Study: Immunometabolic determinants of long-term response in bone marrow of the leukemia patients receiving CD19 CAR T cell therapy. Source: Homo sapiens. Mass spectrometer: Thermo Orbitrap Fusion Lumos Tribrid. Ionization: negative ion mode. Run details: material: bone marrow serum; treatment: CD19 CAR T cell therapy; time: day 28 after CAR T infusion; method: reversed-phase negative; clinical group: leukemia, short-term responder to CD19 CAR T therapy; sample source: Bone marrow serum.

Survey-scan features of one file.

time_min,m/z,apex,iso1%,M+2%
12.64,394.9952,1.0e6,-,-
12.64,447.0087,1.0e6,-,-
12.64,467.0145,1.0e6,-,-
12.64,499.0210,9.8e5,-,-
12.64,348.9916,9.6e5,-,-
12.64,442.9961,9.2e5,-,-
12.64,479.0151,9.2e5,-,-
12.64,194.9884,8.4e5,-,-
12.64,398.9895,8.3e5,-,-
12.64,426.9836,7.9e5,-,-
12.64,360.9916,7.6e5,-,-
12.64,615.0461,7.3e5,-,-
12.64,268.9852,7.0e5,-,-
12.64,593.0445,7.0e5,-,-
12.64,180.9895,6.0e5,-,-
12.64,162.9988,5.6e5,-,-
12.64,370.9779,5.5e5,-,-
12.64,366.9828,5.4e5,-,-
12.64,438.9835,5.2e5,-,-
12.64,416.9809,5.1e5,-,-
12.64,579.4994,5.1e5,-,-
12.64,190.9936,4.9e5,-,-
12.64,503.0339,4.2e5,-,-
12.64,212.9975,3.7e5,-,-
12.64,525.0374,3.6e5,-,-
12.65,517.0309,9.6e5,-,-
12.65,402.9841,8.0e5,-,-
12.65,571.0226,5.8e5,-,-
12.65,631.0419,5.1e5,-,-
12.65,581.0448,5.0e5,-,-
12.67,641.0463,5.0e5,-,-
12.68,458.9898,1.2e6,-,-
12.68,583.0399,1.2e6,-,-
12.68,478.9964,1.1e6,-,-
12.68,469.0115,9.0e5,-,-
12.68,394.9771,5.7e5,-,-
12.69,413.0049,1.2e6,-,-
12.69,461.0059,1.2e6,-,-
12.69,420.9928,8.8e5,-,-
12.69,350.9889,8.8e5,-,-
12.69,506.9902,8.6e5,-,-
12.69,549.0379,8.2e5,-,-
12.69,454.9960,8.1e5,-,-
12.69,444.9935,7.9e5,-,-
12.69,486.9837,7.7e5,-,-
12.69,589.0322,7.1e5,-,-
12.69,543.0284,6.8e5,-,-
12.69,404.9807,6.7e5,-,-
12.69,412.9869,6.3e5,-,-
12.69,134.8946,6.2e5,-,-
12.69,625.0504,5.5e5,-,-
12.69,707.0488,3.9e5,-,-
12.69,164.9968,3.8e5,-,-
12.69,611.0143,3.7e5,-,-
12.69,520.9865,3.7e5,-,-
12.70,428.9993,1.1e6,-,-
12.70,392.9982,9.1e5,-,-
12.70,396.9923,8.8e5,-,-
12.70,326.9887,8.3e5,-,-
12.70,400.9867,7.9e5,-,-
12.70,422.9898,7.0e5,-,-
12.70,244.9851,5.6e5,-,-
12.70,242.9874,5.0e5,-,-
12.70,737.0292,4.7e5,-,-
12.70,725.0404,4.5e5,-,-
12.70,464.9807,4.2e5,-,-
12.70,510.9842,3.8e5,-,-
12.70,476.9804,3.6e5,-,-
12.70,538.0212,3.5e5,-,-
12.71,512.2691,1.3e6,-,-
12.71,495.0086,1.3e6,-,-
12.71,386.9894,1.2e6,-,-
12.71,432.9930,1.1e6,-,-
12.71,509.0063,1.0e6,-,-
12.71,425.0052,8.8e5,-,-
12.71,404.9986,8.0e5,-,-
12.71,609.0188,6.1e5,-,-
12.71,414.9840,5.5e5,-,-
12.71,617.4770,5.5e5,-,-
12.71,741.0388,5.5e5,-,-
12.71,534.2513,4.0e5,-,-
12.71,575.0356,3.6e5,-,-
12.72,611.0346,1.1e6,-,-
12.72,364.9854,5.7e5,-,-
12.73,461.0452,5.3e5,-,-
12.73,411.0270,4.9e5,-,-
12.73,703.0418,4.5e5,-,-
12.74,647.0515,6.1e5,-,-
12.74,316.9855,5.9e5,-,-
12.74,256.9853,4.9e5,-,-
12.74,610.9965,4.6e5,-,-
12.75,675.0462,6.4e5,-,-
12.75,555.4419,5.7e5,-,-
12.78,398.9369,1.2e6,-,-
12.79,559.0215,9.5e5,-,-
12.79,309.1743,6.1e5,-,-
12.79,128.9968,4.5e5,-,-
12.80,643.0409,8.5e5,-,-
12.80,705.0224,7.7e5,-,-
12.80,235.0000,4.6e5,-,-
12.80,573.0387,4.0e5,-,-
12.81,543.0094,1.2e6,-,-
12.81,587.0365,5.0e5,-,-
12.83,452.9989,1.2e6,-,-
12.83,497.0057,1.1e6,-,-
12.83,218.9884,7.1e5,-,-
12.83,521.0249,7.1e5,-,-
12.83,390.9827,4.9e5,-,-
12.83,266.9886,4.8e5,-,-
12.83,210.9997,4.7e5,-,-
12.83,520.9864,4.4e5,-,-
12.83,114.9340,4.2e5,-,-
12.84,250.9948,7.0e5,-,-
12.84,675.0099,6.4e5,-,-
12.84,462.9843,5.6e5,-,-
12.84,637.0347,5.6e5,-,-
12.84,697.0466,5.0e5,-,-
12.84,206.9884,4.7e5,-,-
12.84,747.0447,4.6e5,-,-
12.85,311.1689,1.0e6,-,-
12.85,475.0023,1.0e6,-,-
12.85,575.0158,9.9e5,-,-
12.85,476.9998,9.6e5,-,-
12.85,424.9871,9.4e5,-,-
12.85,519.0089,8.7e5,-,-
12.85,470.9895,8.6e5,-,-
12.85,511.0213,8.5e5,-,-
12.85,489.0180,8.2e5,-,-
12.85,591.0102,7.7e5,-,-
12.85,579.0092,7.4e5,-,-
12.85,581.0255,7.3e5,-,-
12.85,738.5089,6.5e5,-,-
12.85,721.0317,6.1e5,-,-
12.85,725.0412,5.7e5,-,-
12.85,377.0231,4.0e5,-,-
12.85,311.0139,3.5e5,-,-
12.86,527.0151,1.1e6,-,-
12.86,517.0117,1.0e6,-,-
12.86,623.0170,7.1e5,-,-
12.86,494.9906,6.9e5,-,-
12.86,671.0358,6.8e5,-,-
12.86,598.9972,5.4e5,-,-
12.86,715.0369,5.2e5,-,-
12.86,621.0197,4.9e5,-,-
12.86,236.9793,4.7e5,-,-
12.86,759.0307,4.2e5,-,-
12.86,551.4686,3.9e5,-,-
12.87,545.0056,1.0e6,-,-
12.87,529.0120,1.0e6,-,-
12.87,769.0339,4.7e5,-,-
12.88,464.9994,1.2e6,-,-
12.88,613.0137,1.1e6,-,-
12.88,689.0257,9.3e5,-,-
12.88,665.0423,8.3e5,-,-
12.88,535.0022,8.3e5,-,-
12.88,448.9869,8.0e5,-,-
12.88,737.0293,7.9e5,-,-
12.88,192.9894,7.7e5,-,-
12.88,653.0074,6.1e5,-,-
12.88,472.9866,5.9e5,-,-
12.88,450.9841,5.7e5,-,-
12.88,681.0388,5.5e5,-,-
12.88,610.9968,5.1e5,-,-
12.88,279.1634,5.0e5,-,-
12.88,233.0042,4.7e5,-,-
12.88,556.9870,4.7e5,-,-
12.88,282.9813,4.1e5,-,-
12.88,536.9806,3.5e5,-,-
12.89,651.0272,1.3e6,-,-
12.89,633.0364,1.2e6,-,-
12.89,585.0192,1.2e6,-,-
12.89,661.0308,1.2e6,-,-
12.89,226.9947,1.1e6,-,-
12.89,559.0034,1.1e6,-,-
12.89,538.9968,1.1e6,-,-
12.89,577.0322,9.7e5,-,-
12.89,514.9962,9.7e5,-,-
12.89,617.0259,9.5e5,-,-
12.89,577.0120,9.4e5,-,-
12.89,524.9996,8.9e5,-,-
12.89,593.0065,8.5e5,-,-
12.89,528.9934,8.4e5,-,-
12.89,547.0027,8.1e5,-,-
12.89,649.0322,8.0e5,-,-
12.89,496.9873,7.9e5,-,-
12.89,599.0161,7.5e5,-,-
12.89,707.0162,7.2e5,-,-
12.89,591.0289,7.1e5,-,-
12.89,392.9805,6.8e5,-,-
12.89,574.9966,6.5e5,-,-
12.89,381.2316,6.2e5,-,-
12.89,551.0156,5.9e5,-,-
12.89,719.0374,5.8e5,-,-
12.89,452.9811,5.8e5,-,-
12.89,588.9937,5.7e5,-,-
12.89,755.0189,5.3e5,-,-
12.89,669.0424,5.2e5,-,-
12.89,757.0461,5.1e5,-,-
12.89,498.9837,5.0e5,-,-
12.89,739.0219,4.4e5,-,-
12.89,803.0337,4.3e5,-,-
12.89,208.9843,4.3e5,-,-
12.90,605.0057,1.3e6,-,-
12.90,516.9937,1.3e6,-,-
12.90,540.9930,1.1e6,-,-
12.90,567.0086,1.1e6,-,-
12.90,571.0030,1.1e6,-,-
12.90,627.0300,1.0e6,-,-
12.90,709.0339,1.0e6,-,-
12.90,645.0205,9.9e5,-,-
12.90,667.0230,9.7e5,-,-
12.90,607.0228,9.4e5,-,-
12.90,633.0000,9.4e5,-,-
12.90,487.0023,8.7e5,-,-
12.90,561.0188,8.6e5,-,-
12.90,446.9902,8.5e5,-,-
12.90,631.0039,7.6e5,-,-
12.90,609.0392,7.4e5,-,-
12.90,643.0039,7.2e5,-,-
12.90,530.9898,7.2e5,-,-
12.90,460.9871,7.1e5,-,-
12.90,743.0318,6.6e5,-,-
12.90,589.0130,6.6e5,-,-
12.90,699.0295,6.5e5,-,-
12.90,476.9804,6.4e5,-,-
12.90,536.9997,5.8e5,-,-
12.90,533.0247,5.6e5,-,-
12.90,584.9990,5.3e5,-,-
12.90,378.9829,5.2e5,-,-
12.90,641.0271,4.7e5,-,-
12.90,294.9827,4.5e5,-,-
12.90,525.0375,3.9e5,-,-
12.91,572.9993,1.2e6,-,-
12.91,512.9992,1.2e6,-,-
12.91,677.0269,1.1e6,-,-
12.91,573.0199,1.0e6,-,-
12.91,599.0355,1.0e6,-,-
12.91,170.9875,1.0e6,-,-
12.91,518.9901,1.0e6,-,-
12.91,130.9925,1.0e6,-,-
12.91,502.9960,1.0e6,-,-
12.91,635.0165,1.0e6,-,-
12.91,484.9874,9.8e5,-,-
12.91,526.9969,9.7e5,-,-
12.91,603.0101,9.6e5,-,-
12.91,507.0088,9.5e5,-,-
12.91,560.9996,9.4e5,-,-
12.91,695.0175,9.3e5,-,-
12.91,479.2840,9.2e5,-,-
12.91,693.0370,8.6e5,-,-
12.91,669.0176,8.4e5,-,-
12.91,711.0274,8.4e5,-,-
12.91,492.9933,8.2e5,-,-
12.91,482.9901,8.1e5,-,-
12.91,657.0198,8.1e5,-,-
12.91,508.9867,8.1e5,-,-
12.91,683.0325,8.1e5,-,-
12.91,691.0432,8.0e5,-,-
12.91,625.0134,7.9e5,-,-
12.91,539.0159,7.8e5,-,-
12.91,659.0371,7.8e5,-,-
12.91,665.0066,7.6e5,-,-
12.91,639.0295,7.4e5,-,-
12.91,410.9898,7.3e5,-,-
12.91,562.9960,7.3e5,-,-
12.91,701.0229,7.2e5,-,-
12.91,663.0114,7.2e5,-,-
12.91,593.0260,7.1e5,-,-
12.91,600.9935,6.9e5,-,-
12.91,595.0024,6.9e5,-,-
12.91,687.0324,6.4e5,-,-
12.91,673.0150,6.4e5,-,-
12.91,552.9930,6.3e5,-,-
12.91,717.0198,6.3e5,-,-
12.91,566.9900,6.2e5,-,-
12.91,655.0245,6.1e5,-,-
12.91,723.0138,6.0e5,-,-
12.91,474.9839,6.0e5,-,-
12.91,576.9935,5.9e5,-,-
12.91,621.0003,5.8e5,-,-
12.91,180.9731,5.6e5,-,-
12.91,162.9824,5.5e5,-,-
12.91,659.0127,5.4e5,-,-
12.91,504.9933,5.3e5,-,-
12.91,568.9863,5.2e5,-,-
12.91,245.0033,4.9e5,-,-
12.91,542.9903,4.9e5,-,-
12.91,621.0393,4.8e5,-,-
12.91,200.9980,4.8e5,-,-
12.91,369.0170,4.7e5,-,-
12.91,454.9774,4.7e5,-,-
12.91,295.0011,4.4e5,-,-
12.91,464.9808,4.1e5,-,-
12.91,515.0342,4.0e5,-,-
12.91,569.0049,3.8e5,-,-
12.92,369.1740,1.3e6,-,-
12.92,566.2772,1.2e6,-,-
12.92,248.9605,1.2e6,-,-
12.92,541.0131,1.1e6,-,-
12.92,316.9482,9.3e5,-,-
12.92,384.9353,7.0e5,-,-
12.92,557.0062,7.0e5,-,-
12.92,368.9797,6.9e5,-,-
12.92,697.0120,6.9e5,-,-
12.92,204.9893,6.0e5,-,-
12.92,605.0271,5.9e5,-,-
12.92,609.0006,5.6e5,-,-
12.92,452.9234,4.8e5,-,-
12.92,231.9317,4.6e5,-,-
12.92,575.4686,3.4e5,-,-
12.93,766.5395,6.7e5,-,-
12.93,894.5482,5.8e5,-,-
12.93,421.2270,4.6e5,-,-
12.93,229.0094,4.2e5,-,-
12.94,855.5952,7.2e5,-,-
12.95,260.9161,9.8e5,-,-
12.95,114.9341,4.3e5,-,-
12.95,262.9116,3.7e5,-,-
12.96,626.7618,1.1e6,-,-
12.96,627.7600,8.6e5,-,-
12.96,625.7642,7.7e5,-,-
12.96,330.8309,6.0e5,-,-
12.96,628.7584,5.7e5,-,-
12.96,133.9236,4.2e5,-,-
12.96,412.8399,3.9e5,-,-
12.96,113.9262,3.5e5,-,-
12.96,142.9290,3.0e5,-,-
12.96,128.9285,2.6e5,-,-
12.97,410.8431,1.2e6,-,-
12.97,556.7778,1.2e6,-,-
12.97,331.8288,1.1e6,-,-
12.97,390.8420,9.7e5,-,-
12.97,333.8251,7.6e5,-,-
12.97,411.8413,4.8e5,-,-
12.97,704.7093,3.8e5,-,-
12.97,359.8454,2.7e5,-,-
12.97,974.4902,2.5e5,-,-
12.98,706.7051,1.1e6,-,-
12.98,483.7755,1.1e6,-,-
12.98,707.7033,1.0e6,-,-
12.98,346.8496,8.5e5,-,-
12.98,557.7761,7.9e5,-,-
12.98,857.6283,6.7e5,72,39
12.98,705.7071,6.7e5,-,-
12.98,856.6309,6.5e5,-,-
12.98,854.6362,6.5e5,-,-
12.98,250.8642,5.7e5,-,-
12.98,206.8743,4.9e5,-,-
12.98,680.7055,4.0e5,68,58
12.98,678.7099,4.0e5,-,-
12.98,679.7076,3.9e5,-,-
12.98,479.7596,3.6e5,-,-
12.98,130.9397,3.4e5,-,-
12.98,853.6376,3.2e5,-,-
12.98,562.7673,3.0e5,-,-
12.98,348.8473,2.6e5,-,-
12.98,665.6747,2.6e5,-,-
12.98,610.7221,2.5e5,-,-
12.98,335.8217,2.3e5,-,-
12.99,296.8699,1.1e6,-,-
12.99,708.7012,8.4e5,71,52
12.99,150.9345,8.1e5,-,-
12.99,855.6342,7.2e5,-,-
12.99,496.7783,6.7e5,30,-
12.99,252.8597,5.4e5,-,-
12.99,632.7048,5.4e5,-,-
12.99,480.7576,5.2e5,-,-
12.99,481.7557,5.1e5,-,-
12.99,788.1453,4.7e5,-,-
12.99,784.6513,4.2e5,-,-
12.99,745.6186,4.2e5,-,-
12.99,208.8698,4.1e5,-,-
12.99,196.9218,3.8e5,-,-
12.99,150.9164,3.7e5,-,-
12.99,787.1474,3.6e5,-,-
12.99,826.6389,3.6e5,-,-
12.99,630.6856,3.5e5,59,-
12.99,629.6872,3.3e5,-,-
12.99,628.6889,3.3e5,-,-
12.99,486.7701,3.3e5,-,-
12.99,487.7678,3.3e5,-,-
12.99,829.6351,3.1e5,56,-
12.99,300.8621,2.8e5,-,-
12.99,612.7179,2.5e5,-,-
12.99,483.7530,2.5e5,-,-
12.99,666.6727,2.4e5,-,-
12.99,1006.5580,2.4e5,-,-
12.99,596.6923,2.3e5,-,-
12.99,677.7118,2.3e5,-,-
12.99,712.6878,2.3e5,101,-
12.99,744.6213,2.3e5,-,-
12.99,367.7822,2.3e5,-,-
12.99,106.9265,2.1e5,-,-
12.99,1005.5591,2.0e5,-,-
12.99,861.1124,2.0e5,-,-
13.00,935.5766,5.5e5,-,-
13.00,934.5784,4.3e5,-,-
13.00,711.6496,4.3e5,-,-
13.00,207.8722,3.8e5,-,-
13.00,760.6490,3.4e5,-,-
